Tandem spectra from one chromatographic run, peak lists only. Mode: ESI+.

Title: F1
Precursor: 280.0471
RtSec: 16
masses: [82.932, 86.083, 90.963, 96.907, 104.090, 162.025, 220.983, 221.987, 280.048]
heights: [5, 6, 4, 4, 34, 13, 100, 6, 89]

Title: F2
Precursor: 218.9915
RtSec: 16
masses: [80.935, 82.931, 87.967, 90.962, 91.967, 98.905, 104.091, 116.033, 144.080, 146.049, 150.906, 150.933, 158.940, 159.000, 159.019, 160.009, 160.991, 161.986, 162.024, 162.969, 163.029, 164.000, 168.929, 203.015]
heights: [35, 100, 8, 84, 6, 7, 7, 9, 7, 9, 5, 4, 22, 4, 6, 41, 14, 5, 52, 4, 6, 7, 5, 8]

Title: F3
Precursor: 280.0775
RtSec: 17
masses: [86.092, 96.916, 104.101, 176.059, 221.007, 222.011, 280.079]
heights: [8, 5, 47, 5, 100, 7, 94]

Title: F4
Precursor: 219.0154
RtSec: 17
masses: [80.944, 82.941, 83.019, 90.052, 90.972, 143.107, 150.013, 156.092, 158.954, 159.045, 160.024, 161.002, 161.027, 162.042, 164.019, 174.993, 175.070, 176.987, 177.048, 183.098, 192.987, 193.021, 203.039, 207.100, 217.105]
heights: [7, 93, 14, 10, 50, 11, 10, 10, 16, 8, 100, 8, 7, 74, 7, 8, 5, 10, 9, 7, 5, 12, 16, 10, 9]

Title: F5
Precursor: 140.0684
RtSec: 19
masses: [79.021, 80.026, 80.948, 81.018, 81.032, 82.945, 96.046, 96.077, 125.014, 140.070]
heights: [43, 14, 100, 5, 6, 34, 8, 7, 9, 74]

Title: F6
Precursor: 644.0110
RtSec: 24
masses: [104.108, 112.896, 132.989, 149.018, 164.918, 176.064, 191.075, 203.055, 210.044, 214.004, 218.071, 222.883, 226.042, 234.978, 242.006, 274.978, 280.096, 288.087, 296.028, 304.976, 306.161, 325.018, 331.158, 337.073, 347.000, 347.049, 350.897, 366.013, 369.985, 370.740, 421.851, 463.810, 463.955, 470.906, 563.128, 644.014]
heights: [6, 4, 4, 6, 10, 6, 5, 49, 9, 4, 6, 5, 19, 9, 4, 4, 8, 5, 4, 5, 5, 5, 4, 5, 6, 4, 6, 5, 4, 8, 5, 5, 5, 4, 5, 100]

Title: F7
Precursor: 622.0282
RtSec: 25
masses: [80.947, 82.943, 115.039, 135.005, 164.924, 176.064, 203.053, 210.051, 219.028, 226.046, 229.918, 234.979, 245.944, 248.917, 250.913, 252.917, 269.938, 269.990, 280.102, 286.874, 289.940, 309.947, 332.945, 334.128, 349.961, 372.885, 393.968, 413.976, 455.942, 455.988, 457.980, 475.988, 477.996, 478.998, 540.007, 622.030]
heights: [5, 5, 4, 8, 3, 4, 17, 12, 5, 4, 3, 6, 6, 6, 6, 5, 4, 4, 9, 4, 7, 4, 3, 3, 3, 3, 7, 9, 4, 4, 4, 5, 10, 3, 12, 100]

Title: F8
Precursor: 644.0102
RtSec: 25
masses: [112.893, 128.952, 135.000, 169.986, 176.067, 179.026, 180.896, 191.042, 191.069, 192.029, 203.054, 204.990, 210.048, 213.964, 219.033, 220.044, 224.871, 226.046, 234.981, 244.060, 258.817, 263.048, 280.093, 280.840, 280.964, 281.095, 282.840, 291.929, 308.910, 330.901, 338.916, 359.017, 408.837, 461.982, 488.919, 644.015]
heights: [16, 12, 15, 8, 25, 9, 15, 14, 9, 8, 35, 10, 12, 10, 15, 13, 11, 8, 8, 10, 13, 10, 28, 17, 9, 9, 8, 12, 9, 13, 8, 8, 8, 9, 11, 100]

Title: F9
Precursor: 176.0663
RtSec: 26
masses: [110.900, 113.073, 114.053, 115.958, 116.068, 118.084, 128.987, 129.979, 130.090, 132.045, 134.026, 139.006, 141.144, 146.997, 148.051, 151.939, 157.100, 158.081, 158.124, 159.077, 159.999, 173.019, 176.065]
heights: [4, 3, 3, 3, 19, 3, 3, 3, 4, 4, 3, 3, 3, 8, 4, 2, 4, 2, 4, 22, 2, 2, 100]

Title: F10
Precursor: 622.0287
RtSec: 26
masses: [120.083, 125.995, 149.018, 154.972, 164.919, 174.013, 176.064, 185.950, 191.039, 203.051, 204.056, 210.049, 223.931, 227.929, 229.921, 244.926, 245.934, 246.926, 272.962, 287.956, 289.938, 331.951, 373.971, 393.973, 405.844, 407.854, 413.975, 416.047, 428.777, 455.988, 475.998, 478.004, 540.005, 541.006, 558.020, 622.028]
heights: [2, 4, 6, 5, 7, 2, 4, 4, 2, 9, 3, 12, 3, 5, 4, 2, 4, 3, 2, 3, 2, 2, 3, 4, 2, 2, 2, 2, 2, 2, 6, 5, 13, 4, 5, 100]

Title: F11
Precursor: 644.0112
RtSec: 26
masses: [80.943, 138.056, 164.923, 176.065, 180.896, 200.864, 201.022, 203.052, 206.041, 221.083, 226.051, 234.981, 236.891, 264.935, 285.037, 287.014, 292.863, 296.990, 298.935, 316.945, 320.988, 336.885, 342.959, 354.072, 367.966, 383.875, 393.021, 401.922, 403.034, 413.985, 430.687, 433.829, 436.786, 439.975, 465.056, 644.006]
heights: [6, 7, 16, 19, 8, 6, 5, 44, 5, 6, 17, 8, 5, 6, 8, 5, 6, 6, 6, 7, 5, 5, 5, 8, 5, 6, 5, 5, 7, 8, 6, 6, 9, 5, 8, 100]

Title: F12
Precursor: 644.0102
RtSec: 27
masses: [82.944, 104.089, 112.898, 135.004, 153.038, 164.918, 176.068, 180.900, 181.998, 188.065, 203.048, 204.060, 211.993, 217.071, 226.046, 227.082, 235.004, 246.897, 254.845, 256.962, 280.104, 288.085, 291.937, 294.927, 346.044, 349.940, 350.872, 356.753, 383.113, 403.010, 418.968, 429.955, 464.759, 494.960, 628.826, 644.011]
heights: [13, 15, 22, 27, 10, 31, 58, 13, 11, 12, 36, 16, 11, 13, 27, 13, 13, 11, 11, 14, 11, 13, 11, 11, 13, 15, 11, 13, 11, 11, 11, 12, 12, 12, 12, 100]

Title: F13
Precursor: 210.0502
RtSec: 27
masses: [80.949, 82.939, 85.034, 90.977, 100.971, 106.023, 109.030, 109.101, 120.043, 132.046, 132.103, 136.073, 145.016, 147.065, 149.021, 150.054, 151.097, 154.081, 163.032, 164.985, 167.958, 168.000, 169.960, 175.022, 181.019, 192.068, 210.052]
heights: [26, 5, 5, 4, 4, 9, 6, 5, 10, 6, 18, 15, 6, 4, 7, 7, 4, 6, 8, 5, 5, 5, 6, 5, 5, 17, 100]

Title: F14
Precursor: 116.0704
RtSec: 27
masses: [115.020, 115.072, 116.071, 116.108]
heights: [3, 10, 100, 2]

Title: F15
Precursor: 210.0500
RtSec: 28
masses: [80.947, 83.021, 84.960, 85.026, 86.103, 90.904, 94.064, 108.919, 119.020, 120.043, 126.999, 131.971, 132.093, 132.885, 136.070, 144.959, 145.019, 145.965, 149.022, 152.034, 164.960, 167.991, 170.038, 174.016, 174.056, 182.047, 191.071, 192.065, 210.051]
heights: [13, 5, 18, 8, 9, 7, 16, 6, 8, 9, 6, 8, 12, 6, 6, 11, 15, 5, 11, 7, 5, 5, 2, 6, 15, 8, 7, 22, 100]

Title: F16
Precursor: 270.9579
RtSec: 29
masses: [80.949, 82.945, 85.028, 90.052, 90.975, 98.917, 116.984, 132.101, 138.908, 140.052, 140.091, 143.033, 154.047, 154.082, 155.972, 163.980, 164.934, 165.011, 176.061, 187.148, 194.970, 203.999, 207.984, 209.076, 210.045, 211.062, 213.000, 214.000, 224.990, 226.952, 234.985, 235.996, 252.990, 261.018, 262.026, 269.137]
heights: [100, 39, 13, 15, 14, 14, 12, 11, 43, 11, 12, 17, 15, 14, 12, 17, 12, 28, 20, 11, 14, 12, 29, 10, 62, 14, 13, 10, 15, 15, 32, 20, 12, 12, 11, 14]

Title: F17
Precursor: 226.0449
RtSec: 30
masses: [104.975, 109.099, 116.072, 120.081, 125.985, 129.110, 148.033, 153.016, 161.972, 164.919, 166.089, 167.088, 168.060, 169.035, 169.991, 173.131, 186.980, 189.006, 206.072, 226.045]
heights: [6, 6, 8, 17, 27, 8, 6, 9, 8, 10, 23, 5, 19, 9, 10, 9, 4, 4, 9, 100]

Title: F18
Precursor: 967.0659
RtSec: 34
masses: [164.920, 176.066, 188.073, 203.053, 210.051, 222.885, 226.048, 229.919, 231.082, 242.010, 246.932, 321.916, 336.768, 346.779, 371.018, 475.222, 507.116, 533.935, 566.804, 585.039, 677.980, 682.875, 697.626, 742.910, 790.004, 790.977, 800.431, 838.960, 860.746, 871.370, 915.002, 921.853, 921.907, 922.009, 922.217, 923.010]
heights: [4, 6, 4, 4, 7, 4, 13, 9, 7, 5, 4, 6, 4, 4, 5, 4, 5, 5, 6, 4, 10, 4, 4, 6, 5, 5, 6, 4, 4, 4, 5, 8, 5, 100, 4, 13]

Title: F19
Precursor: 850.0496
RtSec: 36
masses: [164.919, 171.060, 175.985, 176.066, 196.859, 203.053, 204.061, 219.028, 226.045, 231.083, 235.978, 236.961, 246.922, 249.096, 292.926, 300.928, 379.119, 391.932, 391.960, 416.990, 426.805, 460.994, 470.032, 477.044, 503.062, 513.036, 552.018, 568.174, 616.504, 638.002, 700.728, 753.005, 808.003, 809.007, 810.024, 850.047]
heights: [16, 12, 20, 12, 10, 38, 17, 12, 72, 14, 15, 21, 11, 11, 10, 13, 14, 10, 20, 13, 10, 11, 10, 12, 16, 16, 13, 11, 10, 12, 11, 11, 100, 36, 15, 16]

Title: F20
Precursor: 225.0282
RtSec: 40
masses: [86.101, 97.968, 99.044, 105.935, 120.080, 123.070, 124.986, 129.056, 131.053, 134.058, 135.942, 141.962, 145.057, 159.964, 165.975, 166.090, 167.106, 177.974, 182.044, 197.015]
heights: [8, 7, 9, 15, 100, 8, 9, 10, 12, 14, 5, 8, 8, 10, 11, 25, 13, 10, 4, 10]

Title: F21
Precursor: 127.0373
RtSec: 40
masses: [81.034, 84.960, 89.937, 99.079, 102.973, 127.038]
heights: [17, 100, 12, 9, 7, 61]

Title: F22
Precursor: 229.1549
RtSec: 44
masses: [84.960, 100.968, 114.069, 124.077, 125.984, 141.957, 142.994, 150.962, 154.995, 159.969, 160.946, 162.968, 163.031, 165.003, 167.959, 168.086, 204.917, 206.982, 210.874, 229.157]
heights: [21, 6, 3, 6, 6, 17, 6, 6, 6, 5, 5, 11, 7, 7, 7, 5, 5, 7, 5, 100]

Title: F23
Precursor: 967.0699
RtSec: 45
masses: [176.066, 203.060, 210.047, 229.891, 248.916, 250.912, 256.969, 290.795, 321.927, 339.942, 442.971, 451.845, 453.958, 511.836, 565.958, 603.054, 634.012, 661.742, 677.986, 693.993, 713.768, 733.218, 775.875, 783.589, 788.829, 790.000, 844.714, 880.797, 921.101, 921.866, 921.925, 922.005, 922.208, 923.020, 923.064, 924.041]
heights: [7, 6, 4, 4, 11, 11, 4, 5, 11, 4, 5, 6, 4, 6, 5, 6, 4, 7, 15, 4, 5, 5, 5, 4, 4, 14, 4, 4, 6, 5, 8, 100, 4, 12, 9, 11]

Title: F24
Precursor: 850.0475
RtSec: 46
masses: [132.092, 157.084, 175.119, 203.060, 221.954, 228.913, 246.912, 247.920, 263.946, 323.942, 328.903, 360.927, 471.969, 472.937, 488.871, 501.849, 514.850, 516.965, 543.966, 558.080, 560.701, 569.775, 582.682, 602.976, 606.879, 615.846, 673.817, 675.982, 676.977, 694.681, 724.729, 743.589, 807.922, 808.003, 809.016, 850.052]
heights: [10, 12, 16, 18, 10, 19, 13, 10, 10, 14, 10, 10, 9, 11, 11, 16, 13, 11, 9, 12, 9, 10, 11, 10, 10, 10, 18, 26, 9, 11, 14, 10, 17, 100, 15, 20]

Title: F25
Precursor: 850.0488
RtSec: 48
masses: [96.923, 167.936, 175.987, 183.953, 191.075, 203.051, 211.057, 226.868, 227.927, 275.928, 299.908, 320.847, 328.968, 350.124, 364.926, 388.986, 409.892, 451.101, 461.900, 468.941, 471.975, 476.058, 479.783, 491.089, 497.861, 500.195, 533.745, 577.943, 578.995, 590.876, 598.767, 644.682, 681.059, 807.992, 809.031, 848.032]
heights: [12, 10, 9, 9, 8, 34, 8, 12, 21, 8, 10, 9, 11, 12, 9, 15, 9, 9, 9, 9, 12, 17, 9, 9, 8, 9, 11, 9, 8, 10, 9, 10, 13, 100, 30, 10]

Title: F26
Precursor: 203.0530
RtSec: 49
masses: [84.957, 97.966, 100.933, 114.969, 116.977, 118.943, 120.944, 121.126, 128.934, 128.948, 131.061, 131.974, 136.954, 141.084, 141.938, 141.959, 143.012, 144.078, 152.984, 156.140, 158.915, 159.012, 159.972, 163.966, 171.033, 177.013, 177.978, 178.054, 178.968, 178.998, 181.035, 188.067, 198.038, 203.054]
heights: [49, 33, 21, 12, 12, 51, 9, 11, 10, 8, 12, 12, 22, 10, 10, 45, 10, 16, 7, 9, 10, 13, 31, 11, 7, 10, 9, 8, 5, 14, 15, 6, 7, 100]

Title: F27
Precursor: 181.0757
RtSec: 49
masses: [75.073, 88.932, 95.973, 97.970, 111.971, 113.964, 118.939, 122.064, 123.045, 124.052, 125.066, 128.027, 131.977, 135.006, 135.906, 136.078, 137.081, 138.064, 139.958, 141.958, 154.066, 159.937, 159.970, 161.947, 163.027, 163.062, 163.114, 165.062, 167.040, 177.968, 181.073]
heights: [19, 12, 17, 44, 10, 53, 15, 10, 17, 11, 18, 15, 10, 10, 6, 62, 8, 7, 9, 85, 10, 8, 69, 8, 8, 16, 9, 18, 9, 6, 100]

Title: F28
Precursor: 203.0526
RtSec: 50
masses: [84.959, 88.932, 90.948, 97.968, 97.994, 109.939, 112.956, 113.059, 113.964, 114.955, 115.973, 116.973, 117.070, 118.942, 131.976, 132.946, 136.952, 141.959, 143.015, 144.083, 145.021, 148.973, 154.959, 157.018, 158.078, 158.969, 159.969, 160.966, 160.993, 170.030, 175.025, 179.001, 184.131, 188.074, 196.077, 203.055]
heights: [24, 7, 8, 24, 10, 13, 9, 12, 24, 15, 11, 8, 8, 46, 16, 8, 30, 27, 10, 10, 11, 10, 9, 7, 10, 12, 31, 11, 9, 12, 10, 15, 8, 8, 9, 100]

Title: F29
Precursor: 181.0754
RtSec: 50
masses: [90.946, 95.971, 96.054, 97.967, 100.946, 112.957, 113.960, 121.100, 124.050, 125.065, 133.931, 136.073, 137.025, 137.057, 137.080, 138.062, 139.963, 141.960, 147.046, 148.980, 155.056, 158.978, 159.973, 163.072, 165.057, 181.073]
heights: [17, 8, 5, 49, 11, 11, 27, 10, 7, 10, 10, 16, 10, 12, 19, 20, 27, 64, 9, 11, 4, 12, 81, 7, 63, 100]

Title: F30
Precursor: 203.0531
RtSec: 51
masses: [84.960, 86.097, 88.041, 97.966, 102.967, 109.066, 112.953, 113.963, 117.966, 118.944, 128.938, 129.988, 130.066, 132.955, 136.952, 137.954, 141.958, 142.063, 142.977, 143.000, 145.015, 149.936, 150.958, 154.962, 159.970, 160.969, 160.990, 163.029, 166.094, 175.043, 177.977, 179.001, 180.977, 180.999, 186.863, 203.052]
heights: [82, 26, 9, 22, 12, 8, 10, 28, 11, 58, 10, 8, 15, 9, 31, 11, 73, 8, 13, 10, 20, 11, 11, 10, 69, 9, 8, 11, 12, 8, 10, 15, 9, 10, 10, 100]

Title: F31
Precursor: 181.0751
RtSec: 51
masses: [95.972, 97.970, 99.967, 100.945, 106.941, 108.856, 115.979, 118.945, 119.048, 122.021, 123.041, 125.965, 128.976, 131.947, 131.976, 131.994, 132.944, 135.043, 135.065, 136.075, 137.085, 138.072, 139.963, 140.106, 141.959, 145.084, 149.095, 152.941, 156.072, 157.986, 159.969, 160.971, 163.033, 165.059, 177.982, 181.075]
heights: [14, 14, 9, 12, 14, 12, 11, 12, 20, 13, 33, 13, 10, 14, 12, 11, 10, 10, 10, 43, 10, 9, 24, 18, 51, 13, 10, 10, 10, 8, 84, 9, 9, 12, 16, 100]

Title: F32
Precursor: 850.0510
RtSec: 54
masses: [153.051, 175.049, 175.991, 188.068, 210.051, 219.866, 227.929, 229.912, 236.959, 245.945, 246.924, 248.894, 296.873, 320.913, 338.956, 343.016, 376.762, 409.948, 435.069, 442.008, 523.959, 539.856, 543.968, 584.780, 597.097, 647.919, 655.971, 671.639, 675.985, 686.396, 693.983, 717.876, 741.894, 808.007, 808.986, 810.010]
heights: [10, 11, 9, 13, 11, 10, 11, 11, 13, 13, 21, 13, 8, 10, 8, 8, 12, 9, 11, 9, 8, 10, 10, 10, 10, 10, 18, 8, 19, 8, 9, 10, 9, 100, 29, 9]

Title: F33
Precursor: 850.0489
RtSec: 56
masses: [203.049, 210.041, 212.908, 234.988, 246.921, 249.065, 254.966, 271.934, 348.973, 355.111, 399.810, 423.984, 469.956, 488.871, 500.992, 519.112, 521.008, 534.117, 564.949, 574.009, 611.050, 632.924, 654.572, 657.107, 669.955, 671.794, 673.849, 695.996, 716.768, 723.920, 734.851, 807.896, 807.997, 808.992, 821.060, 850.043]
heights: [11, 6, 6, 8, 8, 9, 9, 10, 6, 8, 12, 11, 6, 6, 8, 6, 7, 6, 7, 7, 7, 7, 6, 6, 6, 6, 8, 6, 10, 11, 7, 8, 100, 17, 7, 15]

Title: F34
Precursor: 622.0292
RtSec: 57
masses: [125.992, 165.947, 190.974, 191.963, 204.971, 225.927, 227.926, 228.972, 245.936, 246.865, 247.935, 248.915, 254.926, 264.931, 265.943, 267.017, 267.950, 290.927, 331.961, 332.941, 335.767, 351.962, 352.947, 357.992, 373.958, 382.461, 385.268, 393.972, 443.050, 455.985, 476.000, 540.007, 541.021, 558.013, 560.495, 622.031]
heights: [2, 1, 1, 1, 3, 3, 4, 1, 2, 1, 3, 1, 2, 2, 4, 1, 3, 4, 1, 1, 1, 3, 1, 1, 3, 2, 1, 2, 1, 4, 3, 10, 2, 4, 1, 100]

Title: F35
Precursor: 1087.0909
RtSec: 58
masses: [166.088, 167.091, 203.053, 229.922, 250.911, 262.887, 321.924, 677.979, 789.989, 790.990, 921.867, 921.916, 922.008, 923.009]
heights: [10, 5, 7, 12, 5, 3, 5, 8, 6, 4, 7, 5, 100, 29]

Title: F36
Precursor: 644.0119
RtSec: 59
masses: [150.896, 176.024, 203.054, 204.028, 226.013, 241.094, 249.063, 256.833, 263.085, 270.922, 283.056, 320.792, 324.074, 327.072, 327.675, 340.913, 354.020, 400.029, 440.948, 445.913, 465.051, 475.961, 480.223, 493.033, 519.045, 562.843, 577.123, 644.009]
heights: [11, 12, 12, 12, 11, 13, 9, 11, 18, 14, 13, 19, 8, 8, 18, 10, 19, 10, 13, 12, 7, 10, 19, 9, 8, 8, 8, 100]

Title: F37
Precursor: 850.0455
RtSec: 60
masses: [155.980, 188.066, 203.054, 227.928, 263.166, 289.941, 296.076, 308.025, 359.943, 383.020, 446.026, 447.904, 451.933, 460.002, 466.032, 517.010, 521.544, 538.876, 560.080, 560.794, 574.716, 579.862, 588.860, 607.764, 675.994, 685.335, 694.195, 720.881, 725.737, 754.086, 785.153, 807.850, 807.935, 807.999, 808.997, 850.042]
heights: [9, 8, 20, 9, 9, 9, 6, 8, 9, 7, 6, 6, 8, 9, 6, 14, 8, 6, 11, 8, 9, 8, 8, 6, 16, 6, 7, 6, 6, 8, 10, 8, 9, 100, 27, 15]

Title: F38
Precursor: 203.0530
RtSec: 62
masses: [84.960, 90.055, 90.945, 96.001, 97.969, 102.971, 111.947, 118.064, 118.941, 119.057, 131.975, 133.960, 134.986, 136.953, 137.957, 141.960, 142.070, 144.083, 144.990, 145.018, 146.061, 154.962, 159.090, 159.969, 160.972, 161.011, 161.969, 162.009, 176.983, 177.050, 177.984, 178.123, 178.976, 178.999, 188.072, 203.053]
heights: [18, 6, 12, 6, 17, 6, 6, 8, 43, 6, 6, 5, 7, 10, 5, 24, 14, 12, 13, 8, 29, 7, 12, 16, 7, 6, 6, 6, 7, 10, 7, 6, 6, 8, 100, 17]

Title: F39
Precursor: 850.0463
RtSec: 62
masses: [83.017, 155.980, 177.998, 203.053, 210.052, 267.995, 299.916, 316.141, 319.930, 320.919, 321.943, 339.940, 352.900, 409.099, 416.954, 499.992, 524.109, 527.946, 584.026, 591.032, 594.148, 604.117, 606.137, 618.054, 629.049, 653.784, 675.960, 691.534, 699.865, 712.095, 808.002, 809.004, 809.038, 814.094, 833.872, 850.041]
heights: [12, 10, 9, 25, 15, 9, 9, 8, 8, 7, 11, 6, 7, 7, 10, 6, 10, 9, 9, 6, 9, 10, 9, 10, 7, 8, 6, 7, 7, 6, 100, 15, 11, 6, 8, 13]

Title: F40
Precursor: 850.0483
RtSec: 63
masses: [161.017, 165.202, 175.990, 203.056, 218.969, 223.766, 263.017, 317.036, 357.891, 368.976, 413.064, 465.027, 498.138, 532.150, 533.974, 558.804, 561.397, 568.944, 579.064, 622.954, 635.399, 636.953, 656.017, 663.167, 663.804, 675.985, 707.627, 754.504, 771.968, 775.130, 808.008, 809.007, 809.043, 815.223, 826.958, 850.054]
heights: [9, 8, 14, 13, 10, 12, 9, 10, 12, 8, 10, 14, 15, 9, 9, 10, 12, 10, 14, 10, 10, 9, 10, 12, 9, 12, 14, 10, 10, 8, 100, 9, 13, 10, 8, 25]

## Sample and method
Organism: Homo sapiens
MS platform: maXis 4G
Preparation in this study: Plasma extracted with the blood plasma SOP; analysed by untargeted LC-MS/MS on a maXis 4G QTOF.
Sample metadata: material: blood plasma; clinical group: healthy
Project: Nobel twin study blood plasma
Keywords: blood, serum, twins, NAFLD, Cirrhosis
Accession: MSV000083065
